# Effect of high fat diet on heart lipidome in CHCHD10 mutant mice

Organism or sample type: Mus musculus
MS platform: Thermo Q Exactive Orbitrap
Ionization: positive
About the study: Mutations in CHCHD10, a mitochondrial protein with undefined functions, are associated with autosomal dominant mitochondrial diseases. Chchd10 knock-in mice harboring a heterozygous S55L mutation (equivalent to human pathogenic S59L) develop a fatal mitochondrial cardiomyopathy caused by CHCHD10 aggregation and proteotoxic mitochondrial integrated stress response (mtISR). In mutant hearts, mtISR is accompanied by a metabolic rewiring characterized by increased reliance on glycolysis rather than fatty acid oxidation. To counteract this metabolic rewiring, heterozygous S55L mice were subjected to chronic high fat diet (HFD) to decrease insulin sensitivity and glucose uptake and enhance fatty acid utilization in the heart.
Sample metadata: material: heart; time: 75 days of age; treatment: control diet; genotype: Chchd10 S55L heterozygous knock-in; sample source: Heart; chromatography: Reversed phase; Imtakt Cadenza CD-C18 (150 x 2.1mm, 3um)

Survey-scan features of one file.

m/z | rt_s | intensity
814.5362 | 967 | 1.2e6
842.0628 | 967 | 4.2e5
392.2868 | 967 | 2.6e5
862.5497 | 968 | 1.1e6
841.5577 | 968 | 1.0e6
480.5494 | 968 | 7.3e5
481.5531 | 968 | 4.5e5
762.5023 | 969 | 3.7e6
949.5146 | 969 | 5.6e5
897.5444 | 969 | 4.0e5
764.5568 | 970 | 3.7e6
870.5373 | 970 | 3.5e6
933.5441 | 970 | 3.2e6
914.5345 | 970 | 9.8e5
716.5588 | 970 | 6.3e5
599.5016 | 970 | 6.2e5
820.5229 | 970 | 4.2e5
338.3408 | 970 | 3.6e5
654.5534 | 970 | 3.5e5
876.6231 | 970 | 3.4e5
779.4809 | 970 | 3.2e5
627.5342 | 971 | 3.4e6
775.5397 | 971 | 8.3e5
776.5822 | 971 | 7.7e5
532.4105 | 971 | 7.7e5
904.5888 | 972 | 4.2e6
887.5618 | 972 | 1.6e6
922.5833 | 972 | 5.7e5
955.5244 | 972 | 5.0e5
890.6345 | 972 | 3.4e5
445.3668 | 972 | 3.1e5
777.5345 | 972 | 3.0e5
787.5031 | 972 | 2.4e5
778.5731 | 974 | 2.4e6
909.5461 | 974 | 1.7e6
810.4781 | 974 | 7.3e5
778.5368 | 974 | 5.9e5
696.4943 | 974 | 5.2e5
821.5266 | 974 | 4.1e5
802.5932 | 974 | 3.5e5
